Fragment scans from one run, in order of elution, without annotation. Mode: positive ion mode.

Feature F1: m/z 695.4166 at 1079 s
* {271.129, 22}
* {297.186, 11}
* {313.180, 12}
* {315.194, 21}
* {327.194, 21}
* {345.204, 100}
* {363.217, 13}
* {677.399, 45}
* {678.410, 25}
* {679.405, 11}

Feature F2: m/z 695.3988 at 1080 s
* {313.177, 13}
* {315.190, 26}
* {327.195, 20}
* {345.206, 100}
* {345.262, 21}
* {346.215, 19}
* {363.214, 17}
* {363.274, 11}
* {677.401, 49}
* {678.406, 24}

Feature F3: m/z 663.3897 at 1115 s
* {257.116, 61}
* {258.122, 12}
* {298.189, 5}
* {313.177, 100}
* {314.184, 24}
* {314.241, 6}
* {315.194, 7}
* {316.189, 12}
* {331.198, 16}
* {517.264, 6}

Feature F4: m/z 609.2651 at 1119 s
* {81.067, 7}
* {149.121, 5}
* {609.272, 100}

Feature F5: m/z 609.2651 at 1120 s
* {287.085, 3}
* {591.265, 7}
* {609.267, 100}

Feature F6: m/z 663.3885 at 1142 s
* {194.166, 7}
* {257.116, 100}
* {258.118, 11}
* {313.180, 100}
* {314.180, 21}
* {315.200, 13}
* {316.192, 11}
* {541.603, 8}
* {564.354, 6}
* {632.751, 6}

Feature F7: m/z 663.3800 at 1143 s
* {145.093, 6}
* {239.109, 13}
* {241.132, 12}
* {257.118, 100}
* {258.122, 14}
* {313.178, 97}
* {314.183, 31}
* {315.197, 23}
* {381.230, 7}
* {609.353, 8}

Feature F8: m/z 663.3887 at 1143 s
* {159.120, 7}
* {257.117, 100}
* {258.124, 20}
* {289.146, 8}
* {313.181, 97}
* {314.185, 38}
* {315.189, 24}
* {367.243, 6}
* {567.370, 6}
* {627.351, 9}

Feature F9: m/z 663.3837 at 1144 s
* {239.113, 7}
* {257.115, 62}
* {258.114, 9}
* {295.158, 9}
* {313.179, 100}
* {314.184, 13}
* {315.196, 23}
* {315.256, 10}
* {316.239, 8}
* {627.390, 7}

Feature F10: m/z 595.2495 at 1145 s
* {67.056, 5}
* {407.233, 4}
* {409.229, 4}
* {459.554, 6}
* {503.071, 5}
* {595.253, 100}

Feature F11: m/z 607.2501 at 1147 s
* {110.103, 5}
* {124.140, 4}
* {247.164, 5}
* {579.237, 5}
* {607.255, 100}

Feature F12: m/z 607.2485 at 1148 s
* {147.117, 80}
* {179.106, 66}
* {205.118, 69}
* {221.152, 59}
* {247.172, 100}
* {257.224, 76}
* {275.216, 69}
* {303.232, 70}
* {353.322, 65}
* {547.224, 81}

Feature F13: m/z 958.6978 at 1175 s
* {453.342, 6}
* {471.344, 100}
* {472.347, 42}
* {473.352, 6}
* {488.371, 24}
* {489.375, 13}
* {941.683, 24}
* {942.688, 16}
* {943.694, 5}

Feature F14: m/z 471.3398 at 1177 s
* {163.148, 37}
* {175.147, 41}
* {187.149, 56}
* {189.164, 46}
* {201.164, 98}
* {215.177, 38}
* {219.173, 63}
* {407.330, 100}
* {408.333, 34}
* {453.337, 87}

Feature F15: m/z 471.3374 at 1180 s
* {175.146, 41}
* {187.148, 45}
* {189.163, 55}
* {201.164, 88}
* {219.174, 55}
* {247.169, 41}
* {407.329, 100}
* {408.328, 45}
* {435.326, 33}
* {453.336, 87}

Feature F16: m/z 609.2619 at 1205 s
* {278.269, 3}
* {591.252, 5}
* {609.268, 100}

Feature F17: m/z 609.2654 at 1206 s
* {175.181, 2}
* {521.244, 2}
* {531.272, 2}
* {550.246, 2}
* {559.203, 2}
* {591.253, 5}
* {591.333, 3}
* {592.284, 2}
* {593.282, 2}
* {609.270, 100}

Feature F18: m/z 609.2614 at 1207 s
* {299.196, 2}
* {315.720, 2}
* {531.209, 2}
* {544.485, 2}
* {549.262, 2}
* {550.231, 4}
* {591.247, 5}
* {592.274, 2}
* {607.244, 3}
* {609.266, 100}

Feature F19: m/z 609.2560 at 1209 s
* {135.118, 35}
* {199.110, 32}
* {423.754, 36}
* {531.255, 39}
* {532.242, 46}
* {578.268, 35}
* {591.250, 100}
* {592.219, 45}
* {592.268, 54}
* {592.322, 38}

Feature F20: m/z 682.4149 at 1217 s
* {231.137, 19}
* {241.195, 11}
* {287.200, 56}
* {288.205, 12}
* {297.187, 48}
* {298.184, 11}
* {315.193, 100}
* {316.200, 22}
* {333.204, 54}
* {335.223, 12}

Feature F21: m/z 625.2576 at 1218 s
* {217.178, 4}
* {503.304, 4}
* {538.248, 9}
* {538.380, 3}
* {565.241, 8}
* {566.250, 4}
* {607.256, 4}
* {608.249, 6}
* {609.255, 4}
* {625.264, 100}

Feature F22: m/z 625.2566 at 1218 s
* {451.225, 3}
* {521.232, 5}
* {536.239, 3}
* {538.259, 6}
* {565.240, 4}
* {566.242, 4}
* {607.261, 5}
* {608.262, 5}
* {625.259, 100}

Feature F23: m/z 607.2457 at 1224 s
* {288.211, 100}

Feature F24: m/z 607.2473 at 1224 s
* {547.223, 100}

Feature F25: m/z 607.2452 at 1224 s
* {547.233, 4}
* {547.291, 3}
* {548.220, 4}
* {588.479, 5}
* {589.446, 4}
* {607.253, 100}

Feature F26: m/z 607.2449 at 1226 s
* {547.228, 4}
* {548.229, 3}
* {588.424, 4}
* {588.471, 4}
* {607.251, 100}

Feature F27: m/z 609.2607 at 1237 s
* {591.242, 13}
* {591.472, 5}
* {592.264, 8}
* {609.266, 100}

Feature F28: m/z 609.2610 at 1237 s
* {550.290, 4}
* {551.229, 3}
* {591.263, 19}
* {591.318, 9}
* {592.255, 3}
* {592.305, 5}
* {607.282, 4}
* {609.269, 100}

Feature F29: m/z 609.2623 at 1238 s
* {531.239, 2}
* {532.206, 2}
* {550.266, 2}
* {591.263, 14}
* {592.190, 2}
* {592.255, 6}
* {592.359, 4}
* {593.274, 2}
* {609.266, 100}

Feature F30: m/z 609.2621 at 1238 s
* {251.223, 18}
* {531.231, 34}
* {531.396, 14}
* {550.307, 16}
* {559.280, 17}
* {560.227, 15}
* {591.254, 100}
* {592.272, 32}
* {593.271, 17}

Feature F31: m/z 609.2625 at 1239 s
* {485.314, 2}
* {531.243, 3}
* {532.224, 1}
* {549.241, 2}
* {559.235, 2}
* {560.263, 3}
* {591.261, 11}
* {592.260, 6}
* {607.509, 1}
* {609.270, 100}

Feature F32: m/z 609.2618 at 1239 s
* {516.269, 1}
* {531.230, 3}
* {549.255, 1}
* {550.246, 1}
* {559.231, 3}
* {591.255, 10}
* {592.267, 5}
* {593.262, 1}
* {595.254, 1}
* {609.270, 100}

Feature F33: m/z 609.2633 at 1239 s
* {420.229, 1}
* {531.237, 2}
* {532.242, 1}
* {533.257, 1}
* {550.257, 1}
* {559.219, 1}
* {591.263, 11}
* {592.255, 7}
* {593.291, 1}
* {609.268, 100}

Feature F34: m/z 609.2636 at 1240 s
* {531.229, 1}
* {549.256, 2}
* {550.257, 2}
* {559.222, 2}
* {560.271, 1}
* {577.251, 1}
* {591.256, 11}
* {592.261, 4}
* {593.264, 1}
* {609.268, 100}

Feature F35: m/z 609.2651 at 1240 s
* {531.232, 3}
* {532.241, 1}
* {549.240, 1}
* {550.248, 1}
* {559.222, 2}
* {577.266, 1}
* {591.257, 11}
* {592.269, 6}
* {593.267, 1}
* {609.270, 100}

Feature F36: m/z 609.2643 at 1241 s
* {531.240, 2}
* {532.242, 1}
* {549.227, 1}
* {550.251, 1}
* {559.233, 1}
* {591.264, 11}
* {591.480, 1}
* {592.259, 4}
* {593.255, 1}
* {609.269, 100}

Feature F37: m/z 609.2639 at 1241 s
* {486.208, 1}
* {531.237, 1}
* {532.239, 1}
* {549.239, 1}
* {559.225, 2}
* {591.258, 13}
* {592.260, 5}
* {593.263, 1}
* {607.258, 1}
* {609.268, 100}

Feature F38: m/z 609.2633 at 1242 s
* {531.253, 2}
* {532.227, 1}
* {549.228, 1}
* {550.241, 1}
* {551.258, 1}
* {559.226, 2}
* {591.254, 14}
* {592.263, 5}
* {593.250, 1}
* {609.269, 100}

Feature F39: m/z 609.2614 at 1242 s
* {239.147, 1}
* {504.227, 1}
* {531.240, 1}
* {531.323, 1}
* {550.269, 1}
* {559.239, 2}
* {577.348, 1}
* {591.260, 13}
* {592.268, 6}
* {609.269, 100}

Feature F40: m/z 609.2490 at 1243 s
* {531.236, 21}
* {532.243, 12}
* {548.231, 6}
* {549.263, 11}
* {550.251, 8}
* {551.237, 6}
* {559.237, 19}
* {591.253, 100}
* {592.259, 48}
* {593.380, 6}

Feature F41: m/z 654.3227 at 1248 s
* {175.068, 4}
* {526.174, 4}
* {581.244, 23}
* {582.251, 8}
* {626.161, 4}
* {637.297, 100}
* {637.476, 8}
* {638.303, 41}
* {638.599, 5}
* {639.308, 6}

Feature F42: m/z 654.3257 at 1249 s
* {291.227, 5}
* {581.247, 35}
* {581.331, 9}
* {582.217, 7}
* {582.257, 7}
* {583.253, 5}
* {637.306, 100}
* {638.305, 69}
* {639.303, 8}
* {639.366, 12}

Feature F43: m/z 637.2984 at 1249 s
* {287.229, 6}
* {317.209, 6}
* {337.025, 9}
* {393.095, 7}
* {525.178, 10}
* {526.201, 10}
* {581.242, 99}
* {582.243, 38}
* {583.249, 9}
* {637.301, 100}

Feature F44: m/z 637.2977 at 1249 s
* {179.158, 4}
* {347.286, 3}
* {393.086, 4}
* {525.180, 14}
* {581.238, 81}
* {582.248, 31}
* {583.248, 6}
* {583.379, 4}
* {629.387, 4}
* {637.305, 100}

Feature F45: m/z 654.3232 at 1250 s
* {581.234, 25}
* {582.250, 7}
* {637.298, 100}
* {637.533, 4}
* {638.311, 33}
* {639.296, 7}

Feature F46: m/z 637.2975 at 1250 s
* {393.094, 8}
* {525.192, 6}
* {581.240, 93}
* {582.241, 25}
* {583.258, 7}
* {637.301, 100}

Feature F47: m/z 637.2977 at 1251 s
* {93.073, 4}
* {213.155, 4}
* {287.209, 4}
* {337.044, 6}
* {393.113, 7}
* {525.179, 8}
* {581.245, 88}
* {582.242, 28}
* {583.242, 5}
* {637.307, 100}

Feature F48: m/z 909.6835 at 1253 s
* {177.166, 5}
* {203.187, 5}
* {205.155, 17}
* {409.343, 75}
* {410.347, 28}
* {411.359, 8}
* {437.340, 41}
* {438.341, 10}
* {455.352, 100}
* {456.356, 39}

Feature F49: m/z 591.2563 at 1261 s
* {205.185, 4}
* {473.212, 4}
* {531.209, 4}
* {591.263, 100}

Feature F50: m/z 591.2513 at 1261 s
* {123.113, 4}
* {205.192, 11}
* {206.182, 4}
* {591.254, 100}

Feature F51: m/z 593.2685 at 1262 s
* {81.069, 5}
* {85.076, 4}
* {534.244, 4}
* {591.254, 34}
* {591.367, 14}
* {593.275, 100}

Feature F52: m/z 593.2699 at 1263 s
* {533.234, 2}
* {588.939, 1}
* {591.259, 8}
* {591.457, 1}
* {593.272, 100}

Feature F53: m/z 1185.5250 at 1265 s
* {591.266, 5}
* {593.272, 100}
* {593.462, 5}
* {594.272, 37}
* {595.291, 12}

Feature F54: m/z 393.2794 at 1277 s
* {219.146, 4}
* {303.183, 4}
* {376.259, 100}
* {377.264, 33}
* {378.252, 8}

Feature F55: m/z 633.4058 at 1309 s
* {109.100, 35}
* {131.085, 71}
* {143.084, 23}
* {145.100, 22}
* {173.134, 35}
* {255.210, 100}
* {283.203, 84}
* {301.212, 24}
* {315.194, 72}
* {597.384, 26}

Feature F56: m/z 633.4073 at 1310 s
* {131.085, 98}
* {145.100, 27}
* {157.101, 20}
* {159.118, 21}
* {173.138, 24}
* {255.210, 100}
* {283.202, 70}
* {315.198, 56}
* {597.395, 47}
* {598.385, 21}

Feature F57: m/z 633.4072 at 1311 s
* {131.085, 87}
* {145.101, 36}
* {173.128, 26}
* {199.148, 29}
* {255.209, 100}
* {283.204, 99}
* {315.193, 91}
* {316.202, 24}
* {597.400, 34}
* {598.398, 35}

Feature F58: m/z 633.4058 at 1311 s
* {131.084, 83}
* {145.099, 21}
* {157.098, 22}
* {173.129, 37}
* {199.149, 26}
* {255.211, 100}
* {283.208, 73}
* {301.224, 20}
* {315.197, 89}
* {597.391, 38}

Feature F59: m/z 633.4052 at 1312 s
* {131.085, 81}
* {145.101, 27}
* {157.102, 20}
* {199.150, 27}
* {255.210, 100}
* {283.205, 65}
* {301.214, 22}
* {315.195, 69}
* {597.397, 42}
* {598.403, 21}

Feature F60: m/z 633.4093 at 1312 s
* {109.101, 19}
* {131.084, 100}
* {143.089, 18}
* {145.102, 21}
* {199.146, 26}
* {255.211, 83}
* {256.212, 30}
* {283.206, 50}
* {315.195, 80}
* {597.394, 33}

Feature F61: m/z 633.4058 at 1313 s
* {131.085, 83}
* {145.103, 33}
* {173.132, 25}
* {199.147, 26}
* {255.212, 98}
* {256.211, 22}
* {283.204, 100}
* {284.208, 30}
* {315.195, 97}
* {597.394, 44}

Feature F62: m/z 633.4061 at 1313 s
* {105.071, 20}
* {131.086, 72}
* {173.134, 24}
* {255.210, 100}
* {256.208, 30}
* {283.208, 49}
* {284.214, 20}
* {301.214, 28}
* {315.195, 70}
* {597.397, 42}

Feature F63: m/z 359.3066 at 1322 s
* {67.052, 16}
* {69.069, 16}
* {71.085, 100}
* {83.085, 30}
* {85.101, 56}
* {95.086, 58}
* {99.118, 21}
* {109.100, 41}
* {123.116, 20}
* {267.267, 29}

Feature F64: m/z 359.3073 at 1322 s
* {67.053, 25}
* {69.069, 21}
* {71.085, 81}
* {81.071, 24}
* {83.084, 33}
* {85.101, 87}
* {95.086, 100}
* {97.100, 27}
* {109.101, 37}
* {111.117, 21}

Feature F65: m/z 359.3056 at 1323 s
* {67.053, 23}
* {71.085, 100}
* {81.070, 39}
* {83.085, 37}
* {85.101, 69}
* {95.086, 69}
* {97.100, 28}
* {99.114, 22}
* {109.101, 51}
* {123.116, 23}

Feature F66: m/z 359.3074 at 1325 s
* {67.054, 27}
* {69.069, 21}
* {71.085, 81}
* {81.070, 48}
* {83.085, 37}
* {85.100, 100}
* {95.085, 77}
* {97.102, 29}
* {109.101, 50}
* {267.266, 26}

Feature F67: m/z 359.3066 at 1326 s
* {71.085, 100}
* {81.070, 73}
* {83.084, 49}
* {85.101, 93}
* {95.086, 97}
* {97.101, 46}
* {109.102, 55}
* {123.116, 36}
* {267.272, 29}
* {341.295, 25}

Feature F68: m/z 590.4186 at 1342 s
* {165.060, 5}
* {177.167, 5}
* {313.271, 15}
* {341.330, 5}
* {532.373, 8}
* {590.420, 100}

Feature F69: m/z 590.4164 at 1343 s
* {236.168, 3}
* {340.158, 3}
* {496.408, 3}
* {532.367, 5}
* {590.421, 100}

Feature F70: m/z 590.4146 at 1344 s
* {532.427, 5}
* {533.373, 4}
* {533.452, 5}
* {590.418, 100}

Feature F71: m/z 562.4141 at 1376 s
* {143.096, 95}
* {159.109, 100}
* {544.483, 93}

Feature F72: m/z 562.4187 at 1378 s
* {109.129, 6}
* {540.271, 6}
* {562.426, 100}

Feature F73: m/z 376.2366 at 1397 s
* {219.117, 26}
* {292.195, 97}
* {293.189, 100}
* {302.188, 26}

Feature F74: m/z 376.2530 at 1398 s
* {102.089, 5}
* {123.087, 6}
* {292.193, 8}
* {293.188, 18}
* {302.189, 14}
* {358.260, 10}
* {376.257, 100}

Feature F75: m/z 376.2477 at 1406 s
* {275.178, 46}
* {277.165, 35}
* {292.195, 76}
* {293.191, 66}
* {302.180, 100}
* {302.225, 56}

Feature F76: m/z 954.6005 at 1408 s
* {163.057, 15}
* {259.206, 9}
* {261.217, 9}
* {333.243, 10}
* {335.258, 87}
* {336.262, 11}
* {337.269, 13}
* {595.458, 15}
* {613.482, 100}
* {614.486, 44}

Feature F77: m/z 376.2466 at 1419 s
* {209.135, 59}
* {210.103, 45}
* {292.200, 51}
* {293.182, 86}
* {294.183, 41}
* {302.186, 100}
* {303.187, 59}

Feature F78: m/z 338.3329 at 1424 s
* {69.069, 64}
* {83.084, 100}
* {95.086, 38}
* {97.102, 56}
* {100.074, 55}
* {109.100, 38}
* {114.091, 37}
* {121.101, 36}
* {135.117, 39}
* {149.133, 31}

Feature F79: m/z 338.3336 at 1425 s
* {69.069, 76}
* {71.086, 26}
* {81.070, 31}
* {83.085, 100}
* {95.085, 35}
* {97.065, 29}
* {97.100, 68}
* {111.113, 41}
* {114.093, 42}
* {121.100, 37}

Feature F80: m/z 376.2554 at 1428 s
* {138.048, 5}
* {209.137, 6}
* {220.116, 4}
* {260.125, 5}
* {275.175, 4}
* {292.206, 8}
* {293.194, 10}
* {302.190, 10}
* {376.254, 100}

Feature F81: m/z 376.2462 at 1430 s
* {209.133, 85}
* {292.195, 76}
* {293.187, 100}
* {302.192, 73}
* {358.252, 73}

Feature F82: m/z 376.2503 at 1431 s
* {209.128, 46}
* {292.200, 67}
* {293.174, 37}
* {302.178, 100}
* {303.174, 40}

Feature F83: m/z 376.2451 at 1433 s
* {78.993, 39}
* {209.129, 45}
* {275.168, 43}
* {292.194, 49}
* {293.202, 100}
* {294.188, 69}
* {302.187, 93}
* {358.245, 49}
* {374.283, 36}

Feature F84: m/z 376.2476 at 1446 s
* {209.118, 59}
* {257.193, 30}
* {293.192, 77}
* {294.193, 34}
* {302.188, 100}
* {302.238, 40}
* {358.236, 49}

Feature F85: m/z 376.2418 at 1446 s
* {121.106, 54}
* {275.171, 56}
* {292.203, 100}
* {293.179, 96}
* {302.187, 62}
* {303.182, 48}

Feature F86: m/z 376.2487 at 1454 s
* {115.083, 41}
* {209.125, 61}
* {292.198, 100}
* {293.184, 40}
* {302.186, 85}
* {303.208, 43}

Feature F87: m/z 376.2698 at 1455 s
* {209.122, 52}
* {292.201, 39}
* {292.246, 26}
* {293.183, 78}
* {302.187, 100}
* {303.184, 37}

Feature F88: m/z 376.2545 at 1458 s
* {218.140, 6}
* {292.196, 23}
* {293.179, 18}
* {302.185, 10}
* {303.180, 9}
* {376.259, 100}

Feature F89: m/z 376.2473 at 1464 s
* {292.199, 67}
* {293.193, 53}
* {302.190, 100}
* {326.795, 30}
* {358.236, 39}

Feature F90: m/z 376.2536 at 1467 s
* {209.136, 7}
* {275.179, 5}
* {292.197, 14}
* {293.182, 11}
* {294.189, 6}
* {302.188, 17}
* {376.257, 100}

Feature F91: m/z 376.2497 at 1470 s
* {275.178, 41}
* {292.196, 55}
* {293.187, 78}
* {294.183, 30}
* {302.192, 100}

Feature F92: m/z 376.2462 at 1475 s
* {126.058, 26}
* {209.130, 29}
* {275.170, 25}
* {292.197, 29}
* {292.274, 29}
* {293.193, 32}
* {302.188, 100}
* {303.187, 27}
* {358.264, 34}

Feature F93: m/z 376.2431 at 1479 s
* {209.135, 46}
* {219.104, 33}
* {275.165, 62}
* {292.214, 91}
* {293.192, 99}
* {302.191, 100}

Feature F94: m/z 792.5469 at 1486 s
* {241.200, 10}
* {259.210, 12}
* {261.219, 13}
* {333.255, 13}
* {335.256, 100}
* {336.260, 19}
* {337.272, 15}
* {595.463, 25}
* {613.481, 33}
* {614.483, 21}

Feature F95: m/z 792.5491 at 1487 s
* {109.096, 6}
* {261.215, 11}
* {261.245, 14}
* {333.246, 14}
* {335.257, 100}
* {336.264, 19}
* {337.267, 16}
* {595.483, 17}
* {613.480, 50}
* {614.492, 15}

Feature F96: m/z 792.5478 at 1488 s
* {259.209, 10}
* {261.221, 14}
* {335.255, 100}
* {336.262, 19}
* {336.313, 11}
* {337.277, 10}
* {595.464, 18}
* {613.480, 51}
* {613.585, 15}
* {614.499, 28}

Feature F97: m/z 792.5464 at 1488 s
* {259.202, 11}
* {261.223, 26}
* {333.242, 14}
* {335.258, 100}
* {336.259, 33}
* {337.271, 16}
* {595.458, 19}
* {596.466, 12}
* {613.485, 66}
* {614.479, 26}

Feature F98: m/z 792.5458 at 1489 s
* {259.206, 7}
* {261.220, 13}
* {335.258, 100}
* {336.258, 29}
* {337.275, 12}
* {595.477, 22}
* {597.464, 7}
* {613.478, 31}
* {614.495, 19}
* {615.493, 8}

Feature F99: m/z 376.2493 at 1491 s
* {209.128, 61}
* {292.198, 94}
* {293.188, 100}
* {294.184, 75}
* {302.188, 90}

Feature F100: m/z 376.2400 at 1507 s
* {209.149, 42}
* {292.201, 91}
* {293.182, 71}
* {302.190, 100}

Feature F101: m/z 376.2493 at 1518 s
* {209.141, 100}
* {292.199, 94}
* {293.182, 93}
* {302.188, 99}

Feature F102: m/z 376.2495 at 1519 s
* {205.029, 45}
* {275.182, 53}
* {292.195, 65}
* {292.238, 63}
* {293.192, 100}
* {302.187, 99}
* {348.269, 48}
* {358.246, 48}
* {358.351, 56}

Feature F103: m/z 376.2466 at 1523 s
* {218.120, 43}
* {219.099, 44}
* {275.178, 28}
* {292.200, 100}
* {293.183, 49}
* {302.182, 98}

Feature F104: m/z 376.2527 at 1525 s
* {209.127, 7}
* {275.160, 9}
* {292.202, 13}
* {293.190, 13}
* {293.234, 5}
* {294.210, 5}
* {302.189, 11}
* {303.296, 5}
* {376.256, 100}

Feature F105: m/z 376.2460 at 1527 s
* {192.159, 40}
* {209.129, 72}
* {292.203, 97}
* {293.195, 62}
* {294.185, 42}
* {302.183, 100}
* {358.259, 55}
* {374.230, 47}

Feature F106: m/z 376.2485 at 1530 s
* {208.160, 27}
* {218.188, 27}
* {275.168, 29}
* {292.203, 73}
* {293.181, 45}
* {294.214, 31}
* {302.185, 100}
* {303.178, 33}

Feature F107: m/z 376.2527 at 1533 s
* {209.126, 45}
* {212.972, 29}
* {292.191, 47}
* {293.204, 54}
* {302.187, 100}
* {303.196, 26}
* {358.247, 38}

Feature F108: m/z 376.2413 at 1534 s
* {208.139, 43}
* {209.122, 44}
* {275.174, 40}
* {293.187, 55}
* {302.181, 100}
* {358.240, 46}

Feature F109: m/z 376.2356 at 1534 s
* {292.202, 35}
* {293.178, 43}
* {294.186, 22}
* {302.184, 100}

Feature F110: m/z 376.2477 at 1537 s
* {292.212, 100}
* {293.184, 44}
* {302.179, 72}
* {374.263, 38}

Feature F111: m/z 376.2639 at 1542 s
* {209.133, 53}
* {292.193, 59}
* {293.177, 100}
* {302.183, 79}

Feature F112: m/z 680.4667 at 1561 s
* {496.264, 5}
* {551.308, 9}
* {607.401, 16}
* {607.540, 7}
* {608.399, 12}
* {609.394, 7}
* {663.445, 100}
* {664.468, 27}
* {664.586, 12}
* {665.466, 9}

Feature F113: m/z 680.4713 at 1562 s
* {551.328, 10}
* {552.340, 4}
* {607.383, 28}
* {608.395, 7}
* {663.454, 100}
* {663.656, 6}
* {664.455, 48}
* {665.433, 7}

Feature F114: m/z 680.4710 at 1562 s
* {551.321, 6}
* {552.332, 5}
* {607.391, 31}
* {608.397, 15}
* {663.450, 100}
* {664.455, 44}
* {665.454, 13}

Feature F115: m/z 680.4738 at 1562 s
* {495.263, 5}
* {551.326, 14}
* {607.396, 51}
* {608.386, 23}
* {608.500, 7}
* {609.391, 5}
* {663.455, 100}
* {664.463, 45}
* {665.447, 17}
* {666.472, 6}

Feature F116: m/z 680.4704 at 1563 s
* {551.322, 12}
* {607.386, 24}
* {608.389, 12}
* {663.450, 100}
* {663.688, 4}
* {664.453, 52}
* {665.449, 9}

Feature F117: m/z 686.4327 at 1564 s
* {666.628, 11}
* {686.433, 100}

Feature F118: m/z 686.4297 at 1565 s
* {667.868, 10}
* {686.439, 100}

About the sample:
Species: Eremophila tietkensii
Instrument: micrOTOF-Q II
Sample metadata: material: leaf extract; phylogenetic clade: h11; setting: eremean
Project: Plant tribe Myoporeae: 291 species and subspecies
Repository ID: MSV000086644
